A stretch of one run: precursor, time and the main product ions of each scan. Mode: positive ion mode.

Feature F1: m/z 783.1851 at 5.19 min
207.0642 (10), 231.0640 (8), 249.2008 (8), 255.0615 (8), 273.0825 (10), 287.0538 (100), 288.0535 (15), 333.0930 (11), 437.1224 (31), 438.1205 (12), 457.2782 (11), 471.3388 (12), 472.3488 (8), 497.1342 (15), 497.1574 (13), 537.2911 (10), 780.4330 (8), 781.4212 (13)

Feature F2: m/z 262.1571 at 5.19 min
170.0983 (58), 171.0993 (10), 189.1057 (13), 191.1073 (11), 204.0923 (16), 216.1292 (21), 217.0832 (30), 228.0348 (13), 232.1115 (17), 233.1192 (11), 246.1222 (27), 247.0769 (9), 247.1280 (22), 247.1684 (10), 248.1341 (11), 249.1386 (18), 260.1425 (16), 262.1546 (100)

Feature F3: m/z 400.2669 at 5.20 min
177.0943 (8), 179.9973 (6), 189.1292 (6), 201.1587 (5), 204.0984 (6), 236.1307 (34), 237.1293 (10), 249.2176 (6), 250.1412 (8), 252.1236 (8), 254.1380 (100), 255.1451 (16), 268.1550 (10), 279.1184 (8), 290.2042 (6), 311.1386 (7), 336.2138 (22), 398.3198 (11)

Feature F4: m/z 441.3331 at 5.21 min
175.1154 (10), 185.1360 (9), 191.1416 (7), 199.1106 (7), 201.1623 (10), 231.1375 (8), 255.1744 (8), 267.1720 (14), 286.1965 (8), 287.2013 (11), 307.2463 (9), 323.2351 (10), 377.0063 (10), 405.3099 (12), 421.3076 (9), 438.3233 (100), 439.3292 (51), 441.3284 (12)

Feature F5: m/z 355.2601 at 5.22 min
173.1321 (23), 211.1531 (37), 228.1560 (16), 241.1608 (16), 254.0919 (14), 255.2113 (20), 257.1895 (34), 274.1848 (17), 295.2032 (31), 303.1456 (16), 313.0655 (23), 319.2403 (63), 337.2527 (54), 338.2554 (17), 341.0674 (22), 342.0801 (22), 353.2274 (18), 355.2617 (100)

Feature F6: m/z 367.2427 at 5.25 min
172.1192 (7), 206.1025 (9), 213.0957 (10), 213.1304 (7), 214.1302 (9), 230.0817 (7), 231.1455 (10), 236.1287 (14), 239.0971 (8), 241.0770 (7), 249.1637 (9), 254.1381 (11), 255.2147 (9), 313.2194 (7), 336.2142 (11), 351.1794 (19), 352.1870 (9), 367.2453 (100)

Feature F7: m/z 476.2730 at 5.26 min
175.0708 (25), 181.1025 (24), 189.1643 (35), 197.1314 (23), 215.1404 (39), 223.1464 (27), 225.0886 (100), 235.1266 (23), 240.1405 (27), 249.0722 (28), 252.1234 (29), 255.1737 (26), 257.1882 (33), 267.1735 (31), 271.1778 (33), 287.1899 (26), 335.2608 (46), 376.0974 (33)

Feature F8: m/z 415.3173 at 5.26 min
189.0981 (9), 197.1289 (9), 201.1272 (9), 201.1619 (10), 203.1774 (9), 209.1342 (9), 211.1465 (16), 215.1796 (12), 225.1599 (12), 229.1540 (13), 237.1650 (9), 247.1670 (9), 297.2196 (9), 331.1961 (17), 379.2975 (19), 397.3026 (36), 398.3068 (13), 415.3151 (100)

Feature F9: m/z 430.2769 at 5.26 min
234.1098 (8), 252.1213 (100), 253.1240 (24), 284.1454 (23)

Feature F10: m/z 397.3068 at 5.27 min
173.0928 (46), 175.1108 (29), 187.1108 (19), 192.0970 (20), 197.1338 (20), 203.1780 (23), 209.1301 (21), 217.1617 (20), 227.1431 (20), 236.1265 (54), 245.2259 (22), 254.1388 (100), 257.1866 (22), 267.1734 (28), 269.1879 (32), 285.1839 (43), 336.2108 (21), 379.2957 (27)

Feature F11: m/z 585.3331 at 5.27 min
184.0688 (8), 202.0992 (8), 216.1222 (100), 217.1241 (31), 233.1197 (5), 324.2138 (11), 371.2085 (41), 395.4718 (7), 399.3179 (6), 401.2155 (6), 405.3192 (5), 439.2495 (9), 441.2489 (5), 466.2236 (6), 486.3265 (6), 565.2327 (8), 583.3477 (10), 585.3372 (14)

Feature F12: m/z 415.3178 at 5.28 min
187.1095 (18), 199.1420 (16), 201.1644 (23), 211.1479 (25), 215.1461 (39), 216.1467 (19), 223.1463 (16), 225.1655 (19), 229.1573 (27), 235.1461 (16), 269.1859 (34), 297.2208 (29), 331.2014 (19), 369.1814 (22), 379.2942 (70), 397.3049 (54), 398.3091 (30), 415.3174 (100)

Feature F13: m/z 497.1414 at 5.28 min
187.1436 (54), 203.1112 (48), 213.1617 (55), 219.1305 (44), 226.0977 (45), 230.0891 (49), 232.0981 (47), 243.2076 (43), 255.1824 (50), 311.2009 (91), 335.2590 (100), 379.0262 (47), 420.1074 (48), 443.2767 (46), 481.2881 (47), 494.3511 (69), 495.2293 (45), 495.3089 (64)

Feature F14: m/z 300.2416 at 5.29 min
181.0964 (2), 184.8637 (2), 200.1514 (3), 201.1373 (3), 207.0243 (2), 213.1250 (3), 218.1637 (29), 219.1664 (5), 238.0510 (2), 240.1469 (2), 251.0096 (2), 259.0272 (2), 267.0544 (2), 281.1981 (2), 288.1983 (2), 298.2125 (2), 298.2514 (2), 300.2411 (100)

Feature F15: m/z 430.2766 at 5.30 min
208.1290 (8), 234.1117 (8), 252.1219 (100), 253.1255 (20), 284.1485 (17), 324.9976 (4), 334.1975 (9), 361.0232 (8), 366.2222 (13), 379.0266 (4)

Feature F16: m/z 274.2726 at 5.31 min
175.1199 (2), 181.0988 (2), 187.1183 (2), 197.0954 (2), 198.0688 (2), 204.0241 (2), 204.1517 (2), 215.1153 (3), 216.1149 (2), 219.1343 (2), 230.2453 (9), 231.1324 (2), 231.1753 (2), 231.2483 (3), 244.1096 (2), 256.2620 (27), 257.2677 (7), 274.2712 (100)

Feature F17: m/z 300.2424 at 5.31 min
171.1153 (4), 179.0763 (4), 181.1071 (4), 184.1099 (3), 185.1325 (4), 198.1078 (5), 199.0998 (5), 201.1426 (10), 218.1634 (48), 220.1664 (4), 224.0414 (4), 227.0018 (4), 233.1421 (4), 240.2287 (12), 242.1026 (5), 242.2378 (3), 255.2157 (7), 300.2405 (100)

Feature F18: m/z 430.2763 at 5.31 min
234.1124 (8), 252.1222 (100), 253.1257 (18), 254.1274 (4), 266.1384 (4), 284.1471 (48), 285.1473 (5), 316.1920 (6), 334.1987 (9), 335.2014 (7), 366.2227 (11), 367.2324 (4), 379.0338 (5)

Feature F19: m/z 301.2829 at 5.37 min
218.1674 (7), 222.1830 (9), 240.2297 (100), 241.2329 (18)

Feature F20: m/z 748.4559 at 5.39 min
247.1259 (7), 263.0917 (6), 267.1274 (41), 281.0927 (10), 365.2257 (10), 367.2428 (29), 387.1756 (100), 388.1834 (30), 405.2095 (10), 409.1594 (91), 410.1624 (26), 431.7121 (6), 452.2485 (13), 469.2221 (6), 471.3442 (25), 472.3497 (6), 482.2657 (7), 523.3124 (7)

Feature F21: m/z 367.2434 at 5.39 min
198.1343 (44), 203.0201 (50), 209.1902 (50), 230.1609 (58), 232.1305 (40), 241.2007 (35), 248.1293 (54), 253.1927 (65), 260.2107 (38), 265.1324 (44), 272.1300 (46), 285.2140 (100), 286.1885 (62), 287.1993 (38), 291.1227 (42), 321.1863 (45), 338.1960 (37), 367.2409 (82)

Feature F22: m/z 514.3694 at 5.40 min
236.1478 (100), 237.1491 (20), 478.3482 (15), 496.3615 (62), 497.3642 (18)

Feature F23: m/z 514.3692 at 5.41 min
236.1477 (100), 237.1510 (15), 478.3497 (9), 496.3590 (77), 497.3604 (18)

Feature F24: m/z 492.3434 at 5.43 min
178.0492 (2), 185.0996 (2), 185.1277 (3), 187.1530 (2), 193.1167 (4), 199.1442 (3), 208.0739 (2), 223.0307 (3), 227.1223 (3), 229.1590 (3), 307.1556 (2), 362.2943 (3), 369.3152 (2), 382.2918 (2), 393.2890 (2), 461.2460 (2), 474.3183 (3), 492.3423 (100)

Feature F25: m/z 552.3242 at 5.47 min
184.0730 (100), 190.1743 (7), 202.0963 (8), 206.1332 (8), 243.2094 (10), 256.0912 (25), 283.1470 (7), 288.0904 (8), 293.2125 (9), 312.1147 (10), 322.1355 (9), 406.1910 (8), 409.2928 (8), 424.2067 (24), 425.2137 (8), 442.1610 (9), 525.2969 (7), 550.3421 (11)

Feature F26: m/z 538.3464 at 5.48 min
184.0722 (100), 185.0823 (4), 304.1156 (5), 417.2006 (4), 433.2921 (4), 449.2834 (16), 481.1997 (6), 481.2277 (5), 520.3291 (4), 536.3312 (15)

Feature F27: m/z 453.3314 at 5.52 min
173.1405 (25), 175.1496 (26), 185.1307 (30), 187.1467 (100), 188.1507 (38), 189.1575 (97), 201.1589 (30), 203.1830 (42), 205.1575 (29), 213.1263 (40), 241.1871 (29), 254.1967 (31), 305.1975 (26), 351.1505 (31), 407.3328 (47), 412.6898 (25), 435.3167 (26), 451.2500 (28)

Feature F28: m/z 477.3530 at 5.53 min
173.1361 (46), 176.1127 (50), 177.1578 (47), 187.1456 (54), 191.1210 (61), 199.1572 (52), 251.1701 (49), 269.1479 (52), 269.1901 (96), 275.1772 (42), 279.2076 (54), 315.1931 (64), 332.1604 (48), 399.2843 (52), 439.3189 (80), 441.3357 (100), 460.2000 (43), 477.3467 (94)

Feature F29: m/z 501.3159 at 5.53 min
187.1453 (26), 189.1687 (28), 190.0502 (29), 285.2094 (30), 301.1785 (33), 343.2329 (24), 393.3059 (24), 405.3003 (25), 419.2899 (32), 438.3004 (30), 441.3329 (26), 453.2890 (28), 455.2998 (25), 484.3467 (22), 498.3325 (37), 499.2496 (100), 499.3311 (87), 501.3144 (85)

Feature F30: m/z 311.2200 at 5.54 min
174.0963 (17), 175.1083 (29), 177.1284 (36), 179.1295 (15), 198.1339 (15), 201.1284 (51), 212.1504 (14), 213.0713 (25), 215.1421 (24), 229.1942 (37), 231.1189 (19), 232.1432 (15), 246.1158 (16), 254.0865 (16), 258.1233 (16), 275.1953 (100), 276.2012 (24), 294.2035 (17)

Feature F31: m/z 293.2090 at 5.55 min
173.1328 (35), 177.1302 (23), 178.0506 (83), 188.1496 (27), 189.1573 (25), 191.1020 (24), 193.0347 (19), 194.0395 (22), 201.1306 (20), 201.1598 (27), 219.0997 (19), 229.1904 (27), 260.1301 (100), 261.1278 (19), 275.2000 (44), 276.1183 (24), 276.2019 (23), 291.2483 (43)

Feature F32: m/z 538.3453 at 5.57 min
175.1472 (15), 184.0722 (100), 185.0753 (18), 219.1347 (15), 238.0454 (9), 257.1833 (12), 272.2084 (10), 277.0812 (10), 292.1643 (9), 327.1856 (9), 395.3066 (9), 411.3217 (9), 421.1881 (12), 425.3302 (10), 450.2823 (17), 520.3366 (25), 535.3588 (10), 536.3419 (13)

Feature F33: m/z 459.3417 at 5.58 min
187.1074 (20), 190.1187 (19), 197.1319 (18), 227.1800 (20), 242.1947 (23), 243.2055 (19), 244.1099 (100), 255.1714 (22), 259.1721 (22), 279.1678 (19), 283.1680 (37), 285.1479 (20), 289.2108 (25), 297.2234 (25), 313.6785 (22), 367.1737 (27), 376.1632 (69), 405.3125 (24)

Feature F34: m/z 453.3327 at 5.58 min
173.1336 (18), 175.1451 (24), 187.1477 (74), 189.1625 (73), 191.1783 (20), 199.1449 (23), 201.1635 (100), 205.1590 (59), 213.1650 (54), 215.1796 (44), 216.1793 (20), 217.1585 (18), 219.1728 (48), 241.1921 (19), 255.2087 (20), 407.3269 (45), 408.3307 (22), 434.3359 (35)

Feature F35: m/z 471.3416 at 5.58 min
187.1460 (100), 188.1528 (18), 189.1649 (79), 199.1498 (22), 201.1210 (21), 201.1636 (49), 203.1792 (64), 205.1575 (60), 213.1269 (19), 213.1604 (36), 215.1417 (32), 229.1611 (26), 269.2215 (18), 349.1785 (28), 389.3049 (27), 395.2940 (18), 407.3196 (32), 425.3051 (19)

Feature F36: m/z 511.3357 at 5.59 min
236.1481 (100), 237.1464 (5), 467.3423 (20), 468.3456 (6), 478.3514 (19), 495.3259 (4), 496.3585 (88), 497.3619 (14), 508.3708 (44), 509.3209 (15), 509.3745 (30), 511.3360 (79)

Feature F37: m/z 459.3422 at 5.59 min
172.1389 (30), 189.1309 (41), 189.1623 (34), 202.1644 (33), 204.1011 (29), 221.1304 (42), 244.1109 (100), 257.1875 (35), 265.1585 (45), 266.1898 (29), 279.2360 (29), 283.1687 (53), 283.2048 (32), 285.1845 (32), 337.2258 (32), 355.3147 (28), 376.1627 (52), 439.3138 (28)

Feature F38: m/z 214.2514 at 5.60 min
181.9723 (12), 183.1080 (8), 183.9665 (5), 214.2504 (100)

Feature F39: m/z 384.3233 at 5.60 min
197.1283 (6), 215.1402 (22), 231.0735 (6), 239.1874 (6), 240.1940 (7), 242.1392 (9), 247.1171 (7), 253.1935 (6), 257.1882 (32), 258.1946 (7), 278.2680 (6), 292.1507 (8), 302.2223 (6), 327.2122 (7), 349.0453 (6), 350.2033 (6), 364.1748 (6), 384.3254 (100)

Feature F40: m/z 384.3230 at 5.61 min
177.0897 (5), 189.1543 (6), 206.0378 (4), 210.0943 (6), 215.1511 (6), 216.1451 (4), 220.0248 (5), 237.1293 (5), 249.1597 (5), 257.1894 (12), 257.2138 (5), 295.1453 (5), 297.1458 (4), 315.1898 (4), 345.1828 (4), 349.1555 (5), 352.2090 (4), 384.3226 (100)

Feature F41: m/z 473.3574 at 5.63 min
187.1453 (10), 189.1638 (24), 201.1656 (22), 203.1786 (13), 205.1547 (10), 211.1449 (9), 213.1703 (15), 215.1757 (17), 227.1821 (11), 255.2121 (15), 269.2213 (14), 331.2612 (10), 379.2930 (9), 382.2469 (9), 409.3370 (17), 427.3534 (100), 428.3535 (31), 455.3499 (13)

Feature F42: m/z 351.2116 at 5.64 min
197.1314 (20), 198.1370 (8), 201.1706 (8), 207.0755 (8), 227.1171 (8), 227.1757 (19), 228.1863 (18), 241.0852 (8), 243.2135 (13), 245.2232 (8), 248.2420 (9), 253.1979 (40), 255.2219 (10), 271.2051 (100), 272.2049 (19), 279.1629 (7), 332.1311 (7), 351.2102 (14)

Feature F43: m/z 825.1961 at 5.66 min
175.1078 (6), 211.0743 (10), 227.1754 (6), 244.1799 (8), 255.0683 (6), 257.0450 (9), 273.0768 (9), 287.0506 (100), 288.0547 (18), 333.0930 (7), 351.2128 (13), 352.2256 (8), 451.3166 (8), 513.3442 (7), 539.1514 (45), 540.1531 (10), 639.3664 (6), 661.1528 (6)

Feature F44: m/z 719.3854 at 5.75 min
331.1282 (13), 332.1319 (4), 333.2020 (100), 334.2042 (18), 335.2142 (29), 336.2157 (8), 387.1866 (19), 388.1881 (4), 392.2969 (4), 409.1700 (31), 410.1748 (8)

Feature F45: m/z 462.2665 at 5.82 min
173.0793 (49), 174.0830 (6), 211.1340 (18), 217.1061 (75), 218.1104 (10), 255.1571 (62), 256.1595 (11), 345.1526 (38), 401.2130 (17), 445.2400 (100), 446.2439 (28), 447.2415 (4)

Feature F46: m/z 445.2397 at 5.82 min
173.0820 (64), 174.0832 (14), 174.1026 (9), 197.1325 (6), 199.0975 (15), 200.0970 (6), 201.1613 (8), 211.1323 (15), 217.1058 (100), 218.1115 (9), 221.0763 (7), 255.1586 (94), 273.1712 (15), 345.1555 (40), 385.2719 (9), 411.3264 (7), 429.3340 (8), 445.2417 (27)

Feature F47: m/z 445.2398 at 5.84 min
173.0805 (50), 174.0818 (5), 174.1062 (5), 175.0741 (5), 193.1229 (5), 211.1302 (5), 217.1048 (100), 218.1121 (6), 221.0760 (7), 221.1137 (5), 229.1537 (5), 255.1577 (67), 256.1612 (15), 273.1694 (10), 345.1516 (27), 350.2837 (5), 429.3260 (7), 445.2392 (20)

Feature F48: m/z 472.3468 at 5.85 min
175.1462 (10), 187.1472 (42), 188.1497 (15), 189.1612 (29), 199.1489 (10), 201.1623 (100), 202.1671 (13), 203.1776 (31), 205.1587 (76), 206.1617 (22), 213.1627 (12), 215.1772 (11), 223.1662 (9), 255.2082 (11), 407.3285 (14), 408.3311 (10), 469.2260 (38), 470.2277 (12)

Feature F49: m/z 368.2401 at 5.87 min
174.0902 (10), 188.1048 (13), 190.1200 (7), 193.1040 (6), 202.0847 (26), 202.1181 (7), 206.1172 (36), 220.0958 (100), 220.1300 (10), 221.0993 (13), 234.1131 (8), 258.1839 (12), 268.1720 (7), 276.1938 (74), 277.1989 (6), 286.1865 (11), 304.1876 (19), 308.2250 (6)

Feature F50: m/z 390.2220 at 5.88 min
176.0195 (17), 207.0016 (36), 207.9908 (17), 223.0689 (19), 233.0410 (24), 259.1388 (18), 283.0852 (23), 296.1260 (16), 302.1308 (22), 305.0745 (19), 309.1318 (18), 328.1816 (18), 343.1662 (17), 358.1974 (100), 361.1508 (19), 363.1818 (17), 371.2328 (18), 373.1320 (17)

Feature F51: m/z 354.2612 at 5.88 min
199.1476 (8), 200.1484 (5), 211.0603 (4), 245.2263 (11), 255.2099 (41), 256.2149 (9), 273.2191 (100), 274.2220 (18), 275.2306 (5), 352.1971 (5)

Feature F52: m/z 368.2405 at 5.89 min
174.0910 (24), 177.1186 (10), 188.1082 (11), 190.1252 (11), 194.1135 (11), 202.0840 (22), 203.0926 (16), 206.1176 (28), 218.1124 (9), 220.0948 (100), 220.1259 (8), 221.0973 (18), 234.1076 (16), 258.1840 (14), 268.1687 (12), 276.1983 (43), 277.1973 (12), 286.1731 (21)

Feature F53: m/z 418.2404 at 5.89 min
173.0815 (93), 174.0862 (10), 175.0848 (11), 175.1136 (8), 197.0775 (13), 211.1287 (20), 234.0925 (7), 255.1577 (99), 256.1613 (13), 270.0514 (18), 273.1682 (75), 274.1732 (11), 309.1116 (9), 327.1744 (8), 355.1663 (8), 383.1963 (10), 401.2115 (100), 402.2235 (18)

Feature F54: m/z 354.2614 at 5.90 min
199.1464 (5), 230.2057 (4), 245.2246 (8), 255.2078 (50), 273.2198 (100), 274.2272 (23)

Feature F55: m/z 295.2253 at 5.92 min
177.1622 (18), 181.1190 (23), 186.0507 (13), 197.9675 (13), 205.0989 (13), 207.1003 (22), 214.9892 (100), 215.9758 (14), 216.0908 (19), 221.1348 (20), 228.0932 (27), 236.1624 (26), 241.2036 (27), 248.2012 (13), 252.0901 (15), 269.0210 (16), 279.1733 (19), 283.1675 (14)

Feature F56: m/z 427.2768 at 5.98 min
187.1526 (7), 199.1471 (7), 210.1504 (7), 238.0924 (7), 239.1736 (8), 247.1046 (9), 253.1899 (7), 279.1330 (12), 281.1705 (8), 298.1629 (9), 299.1684 (20), 313.1864 (7), 331.1977 (100), 332.1985 (23), 345.2159 (10), 363.2244 (32), 407.2657 (7), 409.3407 (9)

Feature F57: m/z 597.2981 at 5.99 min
175.1443 (7), 175.1591 (6), 218.1987 (5), 255.1378 (9), 263.2371 (8), 264.2455 (6), 314.1512 (7), 335.2143 (10), 336.1341 (6), 337.2733 (100), 338.2729 (23), 363.1924 (8), 374.6774 (5), 393.3315 (5), 500.3703 (7), 537.3535 (6), 566.3446 (6), 595.3682 (6)

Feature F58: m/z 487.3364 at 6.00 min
187.1484 (37), 189.1626 (43), 201.1615 (22), 205.1547 (30), 216.1380 (32), 217.1591 (34), 227.1748 (31), 235.1709 (32), 251.1625 (39), 253.1887 (24), 279.1765 (22), 384.2427 (22), 423.3344 (22), 431.2805 (27), 433.3086 (30), 441.2915 (20), 469.3231 (52), 485.3234 (100)

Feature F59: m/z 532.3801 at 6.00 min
201.0867 (13), 236.1497 (95), 255.2115 (12), 284.1614 (13), 297.1486 (16), 361.2492 (13), 372.2392 (15), 402.2430 (100), 403.2478 (41), 406.3273 (13), 412.2630 (11), 498.3709 (86), 499.3669 (17), 514.3718 (15), 515.3695 (18), 529.3521 (13), 530.3705 (15), 530.4045 (13)

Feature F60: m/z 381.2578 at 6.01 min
183.1167 (18), 195.1161 (18), 222.1064 (22), 230.0983 (17), 231.1251 (22), 235.1468 (18), 273.0901 (20), 278.9912 (20), 283.2038 (17), 291.1212 (25), 303.1101 (17), 305.0712 (24), 348.2325 (17), 362.1822 (24), 362.2881 (21), 364.2424 (18), 379.2267 (17), 381.2531 (100)

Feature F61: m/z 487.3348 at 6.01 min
187.1494 (20), 189.1583 (12), 197.0902 (10), 203.1401 (13), 205.1593 (11), 215.1436 (15), 217.1552 (13), 233.1479 (19), 235.1663 (14), 238.1711 (13), 273.1846 (13), 313.1736 (11), 369.2379 (10), 441.3425 (12), 445.2721 (10), 451.3196 (14), 467.3126 (24), 485.3217 (100)

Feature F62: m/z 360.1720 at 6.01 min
217.0956 (9), 224.0451 (8), 243.0983 (13), 244.1099 (100), 244.1627 (9), 245.1125 (16), 276.2047 (13), 303.0621 (10), 313.2206 (26), 314.0517 (12), 315.0650 (17), 315.2134 (9), 318.0825 (8), 329.0688 (42), 330.0830 (14), 343.0855 (10), 344.0970 (13), 360.1742 (52)

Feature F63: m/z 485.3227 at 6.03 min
173.1044 (9), 197.1313 (10), 229.1885 (11), 241.1975 (10), 245.1493 (10), 280.0951 (12), 285.1781 (13), 313.2085 (12), 353.2513 (13), 382.2451 (9), 406.2592 (10), 422.3120 (9), 423.2664 (14), 439.3223 (11), 449.2968 (17), 467.3121 (28), 469.3223 (13), 485.3227 (100)

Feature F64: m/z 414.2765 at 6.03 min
237.1257 (100), 238.1300 (13), 315.1711 (41), 316.1779 (5)

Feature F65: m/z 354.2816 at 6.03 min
173.1304 (8), 189.1629 (8), 191.1387 (8), 191.9872 (7), 192.1534 (5), 193.1194 (8), 227.1756 (6), 229.1942 (7), 237.0224 (6), 245.1543 (9), 245.2225 (100), 246.2296 (27), 255.2136 (21), 256.2057 (6), 273.2198 (39), 274.2215 (15), 291.2296 (16), 301.2119 (35)

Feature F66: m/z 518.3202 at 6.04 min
184.0727 (100), 185.0697 (8), 187.1474 (10), 190.0841 (5), 197.1099 (8), 225.0819 (8), 227.1423 (5), 261.1389 (5), 267.1731 (5), 313.1354 (5), 337.0962 (9), 338.1008 (5), 387.1700 (5), 395.2292 (5), 402.3049 (5), 463.2743 (5), 467.3040 (5), 500.3089 (8)

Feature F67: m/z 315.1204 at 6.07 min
181.1061 (33), 187.1438 (21), 189.0526 (19), 195.1204 (17), 197.1268 (16), 200.1581 (18), 204.0999 (19), 205.0155 (16), 206.0606 (17), 232.1120 (18), 239.1825 (15), 241.1345 (18), 242.1959 (22), 268.2595 (100), 270.2642 (19), 283.0370 (17), 283.1270 (18), 313.1641 (20)

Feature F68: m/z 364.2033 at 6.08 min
181.0887 (1), 230.0966 (4), 232.1135 (1), 243.1045 (4), 244.1111 (10), 245.1199 (2), 246.1234 (7), 247.1370 (2), 255.1298 (1), 272.1404 (9), 273.1530 (3), 288.1698 (1), 314.0598 (1), 332.0052 (1), 334.1202 (1), 347.0881 (1), 362.1875 (3), 364.2028 (100)

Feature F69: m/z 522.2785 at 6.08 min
184.0692 (4), 187.1482 (7), 267.1793 (5), 273.2204 (6), 290.1808 (4), 315.2254 (4), 337.2705 (100), 338.2732 (31), 347.2227 (5), 363.3076 (4), 369.2390 (4), 399.3245 (17), 429.7049 (4), 507.3136 (5), 520.3823 (13)

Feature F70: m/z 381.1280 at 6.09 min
201.1556 (1), 205.0995 (2), 217.1042 (3), 233.0802 (2), 253.1966 (1), 254.1961 (1), 271.1645 (1), 273.0713 (1), 281.1884 (21), 281.2709 (1), 282.1893 (5), 283.1749 (1), 289.0059 (1), 293.1712 (1), 361.1655 (1), 362.2506 (2), 365.1583 (3), 381.1280 (100)

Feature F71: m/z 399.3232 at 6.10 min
189.1639 (11), 197.1299 (12), 203.1382 (10), 203.1787 (19), 211.1449 (18), 219.2114 (10), 223.1410 (10), 225.1603 (10), 259.1736 (10), 269.2205 (11), 301.2334 (10), 339.2675 (13), 363.3041 (37), 364.3081 (12), 380.3077 (11), 381.3094 (51), 382.3153 (20), 399.3216 (100)

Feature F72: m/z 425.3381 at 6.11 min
173.0934 (20), 175.1221 (15), 180.0913 (18), 187.1093 (24), 191.1041 (43), 192.1099 (19), 225.1642 (17), 239.1805 (18), 249.1607 (23), 267.1710 (27), 269.1916 (27), 273.2607 (18), 277.1953 (16), 285.1822 (100), 297.2248 (23), 315.2261 (17), 327.2258 (15), 407.3362 (15)

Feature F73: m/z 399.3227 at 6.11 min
189.1656 (10), 201.1622 (17), 206.1967 (10), 211.1471 (19), 213.1605 (12), 217.1913 (15), 229.1585 (22), 239.1735 (13), 241.1607 (11), 255.2091 (19), 256.1550 (10), 273.2225 (12), 299.2398 (10), 339.2664 (11), 363.3040 (24), 381.3117 (60), 382.3180 (18), 399.3211 (100)

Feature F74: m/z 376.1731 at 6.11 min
183.1057 (64), 185.1316 (99), 185.1792 (66), 189.9794 (47), 201.1198 (48), 215.1281 (49), 217.1377 (58), 226.1563 (45), 233.1907 (47), 254.1888 (59), 258.1326 (76), 278.2535 (44), 281.1859 (100), 301.1060 (52), 310.2758 (48), 326.1105 (51), 347.1906 (48), 357.2070 (51)

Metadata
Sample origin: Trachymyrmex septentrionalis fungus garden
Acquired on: maXis
Sample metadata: method: C18 reversed phase, ESI, maXis Q-TOF; extract: dichloromethane/methanol; material: fungus garden
Title: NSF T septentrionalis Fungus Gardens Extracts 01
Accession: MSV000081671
